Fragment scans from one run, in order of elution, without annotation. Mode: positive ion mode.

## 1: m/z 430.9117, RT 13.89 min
[123.1171,8]; [156.1376,8]; [158.9588,10]; [159.1160,8]; [163.1249,9]; [167.9928,9]; [173.0919,9]; [194.1064,6]; [209.1175,9]; [224.1481,8]; [226.9516,100]; [227.9607,10]; [229.7455,6]; [273.0527,6]; [293.8329,9]; [362.1950,10]; [362.3389,5]; [362.9263,6]; [363.3321,9]; [365.0640,9]; [365.1211,6]; [384.3438,8]; [385.1167,7]; [385.3589,9]; [388.3442,8]; [389.3424,8]; [394.9663,9]; [416.3817,7]; [416.4710,7]; [426.0003,8]; [428.3284,8]; [428.4102,8]; [428.9795,5]; [429.1773,7]; [429.3192,40]; [429.3886,7]

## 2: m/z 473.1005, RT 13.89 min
[135.0062,6]; [266.9681,4]; [270.9753,11]; [276.1858,4]; [310.3099,100]; [311.3124,8]; [470.3925,7]; [470.4736,5]; [471.1025,8]; [471.3317,11]; [471.3629,7]; [471.4022,5]

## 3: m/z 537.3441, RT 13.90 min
[150.1306,16]; [151.0575,11]; [151.1300,17]; [194.0896,12]; [200.9533,9]; [226.9582,12]; [254.1877,13]; [270.3132,11]; [277.1525,10]; [282.2817,10]; [283.3188,9]; [284.2950,53]; [303.1019,10]; [318.0170,13]; [321.2156,12]; [346.1612,13]; [350.2800,9]; [371.3226,10]; [374.2352,11]; [378.9353,11]; [453.2705,10]; [469.1696,10]; [481.4702,10]; [495.3491,10]; [497.3743,31]; [499.2932,10]; [499.3921,11]; [500.3943,19]; [503.4942,10]; [517.4103,11]; [524.3370,13]; [532.1908,11]; [534.4958,18]; [535.3829,11]; [535.4854,17]; [537.3463,100]

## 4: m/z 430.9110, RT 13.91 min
[158.9677,21]; [160.9739,16]; [168.0055,8]; [172.1086,9]; [177.0495,8]; [195.0612,8]; [210.2239,13]; [226.9527,100]; [228.9917,12]; [233.0481,12]; [250.9711,9]; [254.2163,11]; [267.2072,11]; [293.8633,9]; [294.9458,9]; [296.2358,7]; [296.9967,6]; [324.9359,10]; [332.8907,7]; [335.1859,5]; [347.2621,10]; [360.2579,7]; [362.9601,8]; [363.9238,11]; [365.1397,8]; [386.3513,12]; [388.3020,10]; [389.3616,10]; [390.3086,6]; [393.3104,13]; [412.3059,8]; [428.2662,12]; [428.3343,21]; [428.4297,7]; [429.3140,15]; [429.3687,10]

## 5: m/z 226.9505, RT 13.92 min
[91.9783,91]; [97.1177,90]; [111.1178,99]; [128.1400,89]; [140.9863,73]; [141.9378,69]; [142.1537,67]; [146.0958,74]; [149.1303,100]; [158.1006,96]; [158.9625,80]; [160.0383,49]; [166.1558,74]; [167.1372,61]; [169.1760,56]; [182.0816,74]; [184.1094,50]; [184.2122,69]; [185.1053,66]; [185.2047,50]; [186.1077,64]; [197.1122,69]; [210.1113,50]; [211.1077,80]; [225.1350,66]

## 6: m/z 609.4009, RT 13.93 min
[130.1620,9]; [135.0029,14]; [150.1264,60]; [172.1137,9]; [173.0764,22]; [175.9495,8]; [191.0020,9]; [194.0118,8]; [200.9503,12]; [211.2060,8]; [217.2003,8]; [235.0483,10]; [236.0716,11]; [268.9471,11]; [270.2052,11]; [270.9744,14]; [281.2054,10]; [281.2522,9]; [290.2512,8]; [295.1713,10]; [296.1363,9]; [313.1626,9]; [336.9212,8]; [362.9371,11]; [385.1532,9]; [400.9486,9]; [404.9141,10]; [441.2188,13]; [497.2758,20]; [498.2834,18]; [565.3154,9]; [565.4508,12]; [566.2716,9]; [607.5039,12]; [607.7121,9]; [609.4049,100]

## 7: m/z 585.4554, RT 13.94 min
[135.0016,8]; [135.1080,11]; [137.1096,10]; [147.0934,10]; [150.1264,100]; [151.1305,9]; [156.1373,8]; [165.0943,8]; [223.1685,9]; [234.1613,12]; [242.8529,9]; [246.9359,8]; [273.2232,9]; [279.2033,8]; [284.3043,10]; [307.1214,11]; [313.0550,8]; [322.2828,9]; [351.3347,8]; [353.1613,9]; [362.9243,9]; [381.1349,9]; [452.8424,9]; [461.0274,8]; [461.4933,8]; [475.3105,8]; [485.3730,8]; [497.1682,9]; [518.2615,9]; [518.9549,9]; [542.4392,14]; [561.2957,8]; [583.4318,14]; [583.4783,25]; [583.5079,25]; [585.4619,66]

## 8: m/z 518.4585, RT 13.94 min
[123.1080,17]; [135.0070,16]; [150.1289,25]; [174.1169,19]; [184.8907,19]; [202.9839,14]; [226.9526,20]; [252.1704,15]; [277.1851,13]; [279.2133,13]; [286.0298,14]; [292.2007,16]; [304.0761,16]; [311.2882,14]; [315.0041,15]; [315.1698,14]; [338.9675,13]; [437.9576,16]; [439.4041,13]; [473.6892,14]; [475.3127,13]; [475.3570,15]; [475.4234,16]; [476.3868,24]; [477.3359,39]; [478.2525,25]; [478.4136,13]; [479.3400,19]; [480.3499,13]; [515.3379,18]; [515.3635,27]; [515.4398,18]; [515.5043,14]; [516.3511,19]; [516.4581,54]; [518.4631,100]

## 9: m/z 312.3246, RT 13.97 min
[107.9643,12]; [135.0040,7]; [150.1286,13]; [158.9664,10]; [175.9548,18]; [184.8853,8]; [196.9922,10]; [224.2431,9]; [226.9516,21]; [243.9366,14]; [245.1473,12]; [266.2841,8]; [268.3047,8]; [269.3031,10]; [270.3198,8]; [284.9323,9]; [295.1133,13]; [298.1433,10]; [310.1357,14]; [310.2885,8]; [312.3284,100]

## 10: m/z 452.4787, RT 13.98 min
[116.1068,10]; [159.1208,13]; [171.1179,12]; [184.8961,12]; [189.1665,15]; [195.0779,9]; [195.9572,11]; [196.1189,7]; [199.1124,8]; [228.2315,10]; [229.1875,12]; [240.2394,11]; [256.2603,8]; [257.2621,12]; [259.2867,11]; [265.1843,11]; [268.2232,25]; [271.2794,12]; [273.1444,8]; [283.2801,15]; [314.9827,8]; [339.2425,9]; [372.9734,11]; [408.3551,10]; [409.3410,8]; [412.2533,11]; [414.1344,8]; [434.4829,8]; [438.3744,8]; [449.3343,10]; [450.2756,8]; [450.3126,16]; [450.3557,28]; [450.3745,19]; [450.4193,19]; [452.4803,100]

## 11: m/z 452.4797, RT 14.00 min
[109.1067,12]; [123.1191,11]; [135.0025,20]; [162.0918,14]; [184.8988,10]; [200.2062,12]; [216.9262,16]; [222.0223,8]; [228.2370,18]; [229.2356,14]; [250.9205,13]; [256.2584,12]; [257.2619,9]; [257.9167,8]; [259.1583,10]; [263.1754,9]; [284.2842,10]; [314.9966,11]; [315.2333,8]; [316.8573,11]; [321.0585,8]; [322.2614,9]; [339.3817,11]; [382.3035,13]; [407.2858,8]; [407.3380,10]; [411.2354,12]; [412.1238,8]; [422.3762,10]; [449.3425,8]; [449.3825,15]; [450.2880,18]; [450.3301,9]; [450.3745,18]; [450.4654,8]; [452.4814,100]

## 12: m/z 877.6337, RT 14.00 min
[95.0828,15]; [116.0575,12]; [128.9637,13]; [132.1632,16]; [135.0040,16]; [158.9651,17]; [200.9531,18]; [216.9210,12]; [217.0742,16]; [217.1030,19]; [226.9505,12]; [294.9491,15]; [301.2156,15]; [336.9339,13]; [349.8367,14]; [371.1728,14]; [406.0497,14]; [406.9645,16]; [430.9059,16]; [433.3663,17]; [434.3707,13]; [438.3450,12]; [459.3282,17]; [466.5692,13]; [472.1225,13]; [504.8971,13]; [602.5724,12]; [704.8844,15]; [740.9418,12]; [809.5991,13]; [812.9152,14]; [841.9846,15]; [844.6027,13]; [875.6765,13]; [875.7295,12]; [877.6379,100]

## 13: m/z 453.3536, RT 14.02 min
[148.9263,14]; [153.0221,12]; [189.1500,13]; [200.1933,13]; [201.2071,20]; [218.9196,11]; [228.2346,25]; [228.2724,10]; [229.2326,12]; [237.1431,9]; [245.2220,12]; [249.0608,10]; [252.8726,8]; [256.2033,9]; [263.1786,17]; [270.9713,10]; [312.3250,12]; [315.0041,14]; [324.8891,9]; [329.2152,10]; [352.1036,12]; [368.9868,9]; [383.3607,8]; [385.2333,12]; [407.3260,14]; [408.2785,11]; [409.3513,15]; [410.9732,9]; [413.2578,13]; [416.3120,10]; [436.2101,11]; [450.3221,11]; [450.3979,13]; [451.2223,8]; [451.3716,44]; [453.3555,100]

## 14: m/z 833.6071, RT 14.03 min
[135.0011,10]; [145.0513,9]; [149.0429,11]; [174.0802,12]; [200.9475,10]; [214.1519,10]; [217.0972,8]; [224.8843,11]; [226.9473,9]; [272.9733,7]; [289.0150,9]; [305.9635,9]; [309.1641,10]; [309.2025,8]; [322.2650,9]; [326.2213,8]; [327.2285,7]; [356.9902,7]; [464.9586,7]; [469.9068,10]; [477.2868,8]; [531.8693,8]; [534.3552,9]; [559.9293,8]; [652.5991,8]; [688.6158,8]; [753.6890,8]; [760.4628,7]; [764.5350,9]; [765.5809,8]; [829.5801,12]; [830.5694,8]; [831.1286,13]; [831.4097,9]; [831.5756,17]; [833.6135,100]

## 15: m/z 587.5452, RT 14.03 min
[90.9771,10]; [109.1067,10]; [135.0017,10]; [136.1208,9]; [150.0870,8]; [150.1272,57]; [151.1275,10]; [153.0985,9]; [164.1481,9]; [200.9588,9]; [217.9342,9]; [256.9142,11]; [262.0402,10]; [281.2956,9]; [283.1076,9]; [285.2279,9]; [310.3164,9]; [311.2883,9]; [336.9215,11]; [381.1447,13]; [382.1346,9]; [382.8620,8]; [396.8982,9]; [420.8806,11]; [421.3012,11]; [427.2822,10]; [512.3823,12]; [540.3572,9]; [544.4722,9]; [546.3928,9]; [566.9965,10]; [571.4313,9]; [583.0551,9]; [585.4692,35]; [585.8987,8]; [587.5497,100]

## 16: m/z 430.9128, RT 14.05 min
[90.9772,11]; [147.1153,6]; [158.9647,15]; [167.9917,14]; [173.0787,9]; [178.1184,14]; [216.1781,12]; [226.9510,100]; [227.9527,10]; [267.2399,11]; [276.9237,9]; [286.2476,9]; [294.9366,18]; [299.2717,11]; [316.1602,8]; [342.0049,12]; [362.9257,10]; [364.9802,8]; [365.1339,11]; [369.2548,6]; [373.3380,9]; [376.1938,11]; [385.3548,7]; [390.3662,15]; [393.2988,11]; [397.3547,15]; [402.3730,10]; [415.3060,13]; [416.2110,8]; [428.2376,8]; [428.3189,4]; [428.4330,10]; [429.3162,25]; [429.3875,11]

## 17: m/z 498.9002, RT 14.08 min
[109.1021,10]; [117.0588,10]; [158.9657,29]; [184.9774,9]; [201.1593,10]; [202.1173,12]; [226.9504,100]; [250.1615,11]; [265.9583,12]; [294.9544,12]; [298.0129,10]; [331.1864,9]; [342.3214,9]; [362.9278,15]; [397.1523,9]; [398.3430,11]; [405.3405,9]; [430.9167,18]; [452.2162,9]; [453.3088,10]; [455.3364,26]; [456.3304,18]; [457.3500,50]; [458.3557,14]; [459.3243,17]; [459.3468,9]; [461.3366,27]; [473.3475,10]; [476.3876,13]; [477.3481,9]; [480.3400,10]; [484.2254,9]; [496.3814,18]; [496.4877,27]; [496.5713,10]; [497.2964,15]

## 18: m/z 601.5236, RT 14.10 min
[107.9726,16]; [119.0830,18]; [135.1174,16]; [136.1186,18]; [148.9361,14]; [150.1264,100]; [151.1322,19]; [163.1197,14]; [184.8854,17]; [187.0730,13]; [190.0490,16]; [206.1032,17]; [226.9512,13]; [243.9336,16]; [282.2814,16]; [314.1815,17]; [319.2036,15]; [348.1343,14]; [362.0281,13]; [383.2869,13]; [395.3023,15]; [396.9198,15]; [418.3126,17]; [430.9187,25]; [463.3383,16]; [529.4536,16]; [530.5395,15]; [531.5284,18]; [535.3591,15]; [535.4377,15]; [558.4219,16]; [559.4259,18]; [577.2267,14]; [599.3644,33]; [599.4806,54]; [601.5286,99]

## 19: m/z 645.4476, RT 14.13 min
[129.9874,13]; [135.0110,14]; [136.1105,24]; [150.1275,43]; [151.1313,28]; [213.1660,15]; [217.1068,14]; [297.1409,14]; [302.0012,14]; [314.9970,15]; [325.1754,16]; [327.2325,14]; [341.3574,22]; [344.1650,17]; [345.7248,15]; [357.2050,21]; [358.2058,14]; [359.0465,17]; [359.2210,100]; [359.2917,14]; [360.2090,20]; [361.2350,14]; [373.2028,14]; [475.2806,16]; [477.2777,14]; [517.4241,16]; [576.9016,14]; [577.4897,15]; [588.4213,15]; [642.3339,14]; [642.4268,15]; [643.3441,17]; [643.4319,43]; [643.5032,17]; [643.6773,17]; [645.4475,64]

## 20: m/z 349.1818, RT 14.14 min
[135.1243,7]; [149.0235,5]; [158.9651,7]; [164.1380,7]; [183.0067,8]; [217.0127,9]; [237.1584,6]; [280.1153,8]; [280.9553,6]; [293.2018,9]; [321.1406,8]; [329.2117,9]; [347.1622,6]; [347.2286,9]; [349.1832,100]

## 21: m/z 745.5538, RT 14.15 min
[116.0575,14]; [134.9994,14]; [150.1276,25]; [156.1772,11]; [158.9613,12]; [162.0538,12]; [181.0814,16]; [193.1203,14]; [202.9924,12]; [217.1139,18]; [226.9528,12]; [240.1931,15]; [252.0820,14]; [253.2525,15]; [260.9428,14]; [270.9716,24]; [279.8922,12]; [300.0777,15]; [310.1342,14]; [398.1363,13]; [403.3154,15]; [411.2477,13]; [429.3293,15]; [472.8840,12]; [474.9156,24]; [498.7716,14]; [509.3252,12]; [547.3283,13]; [573.3884,12]; [674.5923,12]; [688.5112,14]; [697.5856,12]; [741.5219,15]; [743.5262,20]; [743.5646,19]; [745.5580,100]

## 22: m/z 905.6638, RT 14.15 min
[150.1309,10]; [158.9692,11]; [163.0282,12]; [185.1343,10]; [200.9532,18]; [217.1016,12]; [226.9558,29]; [268.9374,8]; [269.9632,9]; [279.0205,9]; [320.8589,8]; [329.0961,9]; [352.9000,11]; [362.9358,10]; [382.8816,9]; [404.9838,13]; [406.8965,9]; [430.9474,9]; [435.9152,9]; [450.8289,10]; [462.3446,11]; [471.1199,11]; [472.3259,9]; [474.4000,8]; [505.4341,12]; [511.9201,12]; [601.2007,9]; [603.5404,9]; [617.5156,11]; [702.8642,10]; [766.6111,12]; [770.8363,10]; [873.5815,11]; [903.6202,10]; [903.7171,9]; [905.6692,100]

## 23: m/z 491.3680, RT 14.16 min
[95.0906,4]; [117.0523,4]; [158.9626,4]; [161.1315,5]; [163.0789,4]; [167.9932,8]; [172.1137,9]; [184.8852,4]; [194.0090,5]; [203.1767,5]; [206.1062,4]; [210.1834,3]; [217.1240,5]; [219.1699,3]; [226.9496,4]; [237.1123,4]; [245.1160,4]; [277.2878,3]; [283.2650,5]; [284.9612,4]; [288.9438,4]; [352.9107,4]; [357.9910,4]; [447.3643,6]; [448.3604,6]; [449.3695,4]; [450.3978,4]; [452.9779,4]; [453.3126,4]; [472.3863,4]; [488.3137,4]; [488.3967,5]; [488.4224,5]; [489.3680,5]; [489.4140,13]; [491.3693,100]

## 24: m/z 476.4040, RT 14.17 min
[116.0575,14]; [129.0699,11]; [135.0024,27]; [140.1509,12]; [147.1175,12]; [167.9925,10]; [172.1111,9]; [175.1136,12]; [177.0467,13]; [184.8879,11]; [195.0611,11]; [197.9485,10]; [217.1048,11]; [220.1669,11]; [231.2044,9]; [233.1239,10]; [244.1976,12]; [268.0210,11]; [270.9773,49]; [271.9811,12]; [283.2415,12]; [296.9965,11]; [310.3077,9]; [311.3058,11]; [379.3226,11]; [417.3115,11]; [432.3364,10]; [433.3494,33]; [435.3530,25]; [444.3279,9]; [450.4949,12]; [453.3634,9]; [463.5349,10]; [473.4811,16]; [474.4087,22]; [476.4093,100]

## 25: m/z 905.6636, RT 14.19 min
[129.9896,11]; [135.0063,10]; [150.1226,10]; [158.9683,10]; [159.9679,9]; [177.0574,11]; [197.9682,8]; [226.2144,11]; [226.9503,21]; [227.2153,10]; [240.1933,11]; [291.1132,11]; [294.9455,9]; [354.0446,12]; [360.0389,9]; [400.1761,9]; [404.1472,8]; [420.8848,10]; [429.3418,9]; [457.8922,13]; [466.5324,11]; [470.9559,9]; [476.4048,9]; [631.0309,9]; [637.4865,9]; [644.8541,14]; [652.6096,10]; [663.8734,10]; [702.8662,8]; [723.5370,10]; [752.8864,9]; [774.9378,11]; [834.6613,8]; [880.7963,10]; [903.6681,9]; [905.6702,100]

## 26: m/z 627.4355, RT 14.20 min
[132.9860,13]; [135.1035,15]; [136.1093,12]; [137.1165,12]; [150.1265,100]; [155.0897,14]; [164.1501,15]; [189.1419,12]; [190.0325,15]; [206.1921,16]; [208.9648,11]; [240.1900,14]; [269.2476,15]; [281.1455,14]; [295.1407,15]; [306.0228,11]; [311.2917,12]; [321.2334,11]; [326.2214,11]; [327.2287,14]; [333.2176,14]; [340.2022,17]; [341.1865,14]; [343.2221,21]; [345.1810,11]; [445.3524,12]; [450.3136,14]; [460.3399,13]; [561.4481,18]; [563.4481,15]; [611.4871,11]; [624.5634,12]; [624.6272,15]; [625.4150,16]; [625.4625,17]; [627.4382,58]

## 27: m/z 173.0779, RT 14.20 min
[145.0754,6]; [147.0912,4]; [150.9736,6]; [158.0958,5]; [160.1066,5]; [173.0779,100]

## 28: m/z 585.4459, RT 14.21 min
[135.1031,8]; [136.1096,4]; [150.1264,34]; [151.1330,8]; [155.1072,4]; [158.9609,8]; [174.9374,4]; [211.1543,3]; [226.9485,7]; [234.0337,3]; [247.1833,4]; [266.1712,5]; [282.3250,3]; [298.1676,4]; [299.1660,5]; [333.1598,4]; [362.9261,4]; [382.9053,4]; [394.0807,4]; [417.3242,4]; [431.9109,4]; [486.3695,3]; [493.5412,4]; [512.3948,4]; [517.4243,4]; [529.3878,9]; [530.7322,4]; [531.3422,4]; [531.3835,7]; [532.4346,6]; [543.3831,4]; [547.3801,4]; [568.4545,4]; [583.4364,21]; [583.5431,4]; [585.4476,100]

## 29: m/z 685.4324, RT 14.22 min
[140.1511,13]; [144.9940,11]; [150.1274,31]; [151.1350,20]; [158.9703,14]; [161.1053,10]; [163.0639,10]; [172.1218,15]; [184.8909,14]; [199.9587,11]; [217.1038,12]; [233.2215,11]; [239.1119,15]; [316.8578,13]; [329.2228,11]; [385.3041,13]; [407.2984,11]; [458.7873,12]; [464.3414,10]; [464.8991,11]; [478.8508,11]; [507.2797,10]; [509.2763,15]; [547.0030,11]; [549.4401,12]; [619.5270,13]; [626.8539,12]; [660.7496,17]; [667.5762,11]; [678.8797,10]; [682.6118,11]; [683.1801,11]; [683.4329,26]; [683.5806,12]; [683.6249,17]; [685.4347,100]

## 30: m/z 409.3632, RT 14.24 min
[135.0027,13]; [137.1282,4]; [139.1375,3]; [159.1184,5]; [169.2098,2]; [183.1037,4]; [209.0858,5]; [216.9314,5]; [232.1953,4]; [241.0916,3]; [255.9392,2]; [256.2099,3]; [270.9727,9]; [272.9801,6]; [283.2434,3]; [284.2509,3]; [292.9771,3]; [293.1713,5]; [300.9611,2]; [340.0349,4]; [344.2278,3]; [352.3094,4]; [365.8628,3]; [368.9833,3]; [375.1330,3]; [380.1452,2]; [394.4007,3]; [395.3775,4]; [400.7020,3]; [406.9088,2]; [407.2728,3]; [407.3222,3]; [407.3588,3]; [409.3654,100]

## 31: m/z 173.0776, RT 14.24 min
[114.8750,16]; [135.1039,12]; [147.0911,8]; [158.0907,11]; [159.0957,11]; [160.1042,12]; [168.0778,11]; [170.0886,11]; [171.1049,10]; [173.0783,100]

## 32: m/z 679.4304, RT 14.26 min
[135.0020,16]; [136.1135,13]; [149.9675,13]; [150.1260,48]; [150.9773,23]; [151.1299,25]; [164.1455,14]; [193.1590,15]; [202.9810,14]; [217.1035,14]; [228.9494,14]; [258.2812,15]; [265.1420,13]; [270.9789,15]; [298.1328,13]; [310.3163,15]; [345.2694,14]; [364.8770,15]; [423.3665,13]; [426.1721,16]; [551.3483,55]; [552.3587,15]; [567.3074,14]; [592.5634,24]; [594.5482,14]; [610.5684,21]; [622.3516,16]; [623.3708,58]; [624.3798,48]; [625.3680,24]; [625.4263,14]; [676.5162,13]; [676.5849,14]; [677.4473,16]; [677.6464,29]; [679.4294,100]

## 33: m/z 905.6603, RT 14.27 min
[135.0016,14]; [150.1282,12]; [187.0455,9]; [216.0813,12]; [216.9217,10]; [226.9522,33]; [243.9427,11]; [305.9843,8]; [315.0030,9]; [323.2684,9]; [347.2099,9]; [362.9262,12]; [444.3824,8]; [453.8890,11]; [492.3651,9]; [498.9136,10]; [536.2172,8]; [585.3639,9]; [613.5406,9]; [624.3839,9]; [632.5567,46]; [633.5594,16]; [634.5489,16]; [666.4341,8]; [668.5834,11]; [674.5453,9]; [702.3926,9]; [702.8715,10]; [758.9431,8]; [788.5533,11]; [836.6224,12]; [902.6744,9]; [903.6491,8]; [903.6974,20]; [903.9636,8]; [905.6704,100]

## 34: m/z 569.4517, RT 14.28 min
[121.0870,2]; [134.1081,2]; [136.1202,2]; [150.1270,11]; [151.1337,2]; [158.9672,4]; [164.1479,2]; [172.1240,2]; [226.9517,3]; [227.9565,2]; [260.1169,2]; [261.1258,2]; [269.1982,2]; [280.2982,2]; [282.3109,2]; [298.2460,2]; [310.3091,2]; [311.2915,2]; [360.2347,2]; [362.9184,4]; [366.3419,2]; [374.3771,2]; [409.3646,2]; [430.9169,2]; [466.3452,2]; [491.3098,2]; [499.4157,2]; [527.3665,2]; [527.4289,3]; [528.4296,3]; [531.5428,2]; [555.4450,2]; [566.4659,3]; [566.5768,3]; [567.4191,2]; [569.4532,100]

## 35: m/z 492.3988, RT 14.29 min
[125.1233,3]; [129.9872,4]; [134.1058,4]; [138.0968,4]; [149.1315,4]; [151.1322,3]; [158.9624,4]; [167.9914,6]; [173.0836,5]; [175.0950,4]; [194.0477,4]; [222.0162,3]; [226.9451,3]; [265.9623,4]; [270.9819,4]; [287.9668,4]; [310.2460,3]; [310.3026,10]; [312.3247,3]; [353.9056,4]; [420.3577,3]; [421.2926,4]; [424.9811,4]; [436.3386,4]; [447.3615,4]; [449.0868,4]; [449.3764,3]; [450.3848,3]; [454.3297,4]; [455.4036,3]; [457.3466,4]; [489.3047,4]; [489.4167,4]; [490.3300,5]; [490.4395,21]; [492.4014,100]

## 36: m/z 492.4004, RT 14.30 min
[150.1236,4]; [152.1484,6]; [153.0837,5]; [167.9899,4]; [175.0530,4]; [183.0766,4]; [208.1111,3]; [214.9740,5]; [216.9218,4]; [226.9482,3]; [243.2904,5]; [270.9761,3]; [295.1097,4]; [304.3017,5]; [310.3132,4]; [311.3163,4]; [326.3147,4]; [327.2573,3]; [334.2354,5]; [339.3487,5]; [445.3395,5]; [447.3746,3]; [449.3732,4]; [450.3914,4]; [461.3394,4]; [471.1802,4]; [474.4778,4]; [476.4480,3]; [489.3461,4]; [489.4033,11]; [490.3170,3]; [490.3665,4]; [490.4347,24]; [492.4018,100]

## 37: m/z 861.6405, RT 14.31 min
[150.1284,17]; [172.1216,15]; [184.8988,10]; [200.9446,14]; [216.9200,10]; [217.0994,13]; [226.9481,10]; [294.9456,12]; [301.0056,9]; [314.9990,11]; [327.1565,11]; [411.4897,10]; [428.9911,9]; [430.9100,9]; [434.9059,9]; [447.9051,11]; [460.3781,11]; [471.2364,11]; [481.9198,9]; [491.2661,11]; [534.8751,10]; [540.9032,9]; [577.3504,9]; [593.3649,12]; [632.5578,16]; [692.8992,13]; [712.5190,9]; [724.8059,10]; [769.5341,10]; [815.3058,10]; [857.4974,9]; [857.5499,10]; [858.5847,11]; [858.6644,16]; [859.6194,18]; [861.6445,100]

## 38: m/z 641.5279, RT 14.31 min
[107.9787,10]; [135.0060,11]; [136.0048,9]; [136.1118,19]; [150.1276,68]; [151.1328,15]; [152.1332,15]; [200.9503,20]; [207.9561,11]; [256.9141,9]; [298.1569,12]; [301.1783,9]; [311.2005,13]; [311.3163,9]; [341.1709,9]; [343.2163,9]; [351.0699,10]; [357.2100,11]; [359.2123,10]; [367.0930,12]; [439.2789,13]; [454.2792,9]; [456.9470,10]; [515.3749,9]; [541.3846,9]; [597.4591,15]; [598.4709,17]; [599.4768,15]; [600.4817,13]; [601.3908,9]; [621.6022,11]; [625.4450,9]; [639.4038,10]; [639.5240,28]; [639.5850,19]; [641.5306,100]

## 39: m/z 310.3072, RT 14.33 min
[107.9705,13]; [158.9649,11]; [175.0215,11]; [184.1743,9]; [226.9466,11]; [226.9568,4]; [226.9654,14]; [243.9379,10]; [245.0756,10]; [283.1512,6]; [285.0432,11]; [289.0759,12]; [292.9939,8]; [310.3097,100]

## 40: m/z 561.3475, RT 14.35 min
[95.0887,10]; [122.0944,12]; [134.9578,11]; [135.0965,11]; [136.1131,20]; [136.1395,12]; [150.1275,100]; [156.1388,12]; [158.9627,11]; [165.1569,10]; [167.9926,12]; [169.9665,10]; [174.1065,12]; [179.1796,12]; [226.9467,11]; [306.1969,12]; [310.3134,33]; [317.1552,11]; [322.9693,12]; [326.1927,12]; [340.3101,11]; [372.2324,28]; [374.2356,10]; [397.1482,13]; [477.0002,12]; [493.4435,10]; [495.9312,12]; [518.4249,10]; [519.2545,10]; [520.2640,11]; [521.3704,14]; [527.2714,10]; [558.5060,13]; [559.4280,35]; [559.5022,21]; [561.3542,51]

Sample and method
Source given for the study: mixed oral bacterial isolates
Instrument: maXis
Material: biofilm extract
Data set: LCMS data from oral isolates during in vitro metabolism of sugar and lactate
